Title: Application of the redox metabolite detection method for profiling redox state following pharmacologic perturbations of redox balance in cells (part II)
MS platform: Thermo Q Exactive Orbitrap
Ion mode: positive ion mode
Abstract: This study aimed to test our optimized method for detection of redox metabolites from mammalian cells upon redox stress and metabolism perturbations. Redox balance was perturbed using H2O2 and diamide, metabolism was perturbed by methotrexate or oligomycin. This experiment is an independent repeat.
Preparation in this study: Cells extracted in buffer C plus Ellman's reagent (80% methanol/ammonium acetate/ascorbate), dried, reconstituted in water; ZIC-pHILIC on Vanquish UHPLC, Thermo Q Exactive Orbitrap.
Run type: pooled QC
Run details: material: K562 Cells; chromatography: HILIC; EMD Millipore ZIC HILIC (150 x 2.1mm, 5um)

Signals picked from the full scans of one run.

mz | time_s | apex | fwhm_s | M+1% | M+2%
194.129 | 414 | 3.8e4 | 15 | - | -
202.108 | 414 | 3.4e4 | 11 | - | -
139.075 | 414 | 3.1e4 | 24 | - | -
178.134 | 414 | 2.8e4 | 13 | - | -
308.006 | 416 | 3.1e4 | 13 | - | -
237.052 | 417 | 5.3e4 | 11 | - | -
200.164 | 417 | 4.3e4 | 20 | - | -
342.300 | 417 | 4.2e4 | 37 | - | -
429.279 | 417 | 4.1e4 | 24 | - | -
176.139 | 417 | 3.6e4 | 9 | - | -
352.321 | 417 | 3.5e4 | 9 | - | -
177.055 | 417 | 3.2e4 | 15 | - | -
400.305 | 417 | 3.1e4 | 24 | - | -
280.105 | 417 | 3.0e4 | 9 | - | -
344.316 | 417 | 2.9e4 | 13 | - | -
127.050 | 419 | 6.3e4 | 11 | - | -
174.998 | 419 | 5.5e4 | 57 | - | -
220.119 | 419 | 3.6e4 | 24 | - | -
172.097 | 421 | 5.4e4 | 188 | - | -
136.062 | 421 | 4.5e4 | 18 | - | -
268.893 | 421 | 3.7e4 | 9 | - | -
247.226 | 421 | 3.2e4 | 13 | - | -
299.118 | 423 | 9.7e4 | 15 | - | -
202.922 | 423 | 8.4e4 | 61 | - | -
162.929 | 423 | 8.1e4 | 59 | - | -
164.930 | 423 | 5.6e4 | 66 | - | -
350.326 | 423 | 5.4e4 | 24 | - | -
186.944 | 423 | 5.1e4 | 13 | - | -
164.067 | 423 | 4.9e4 | 59 | - | -
274.910 | 423 | 4.5e4 | 11 | - | -
415.042 | 423 | 4.3e4 | 61 | - | -
223.155 | 423 | 3.2e4 | 11 | - | -
425.287 | 423 | 3.1e4 | 9 | - | -
168.113 | 425 | 4.9e4 | 24 | - | -
140.107 | 425 | 4.6e4 | 11 | - | -
286.212 | 425 | 4.1e4 | 20 | - | -
786.163 | 425 | 4.0e4 | 13 | - | -
117.091 | 425 | 3.8e4 | 11 | - | -
221.139 | 425 | 3.6e4 | 15 | - | -
207.018 | 425 | 3.5e4 | 9 | - | -
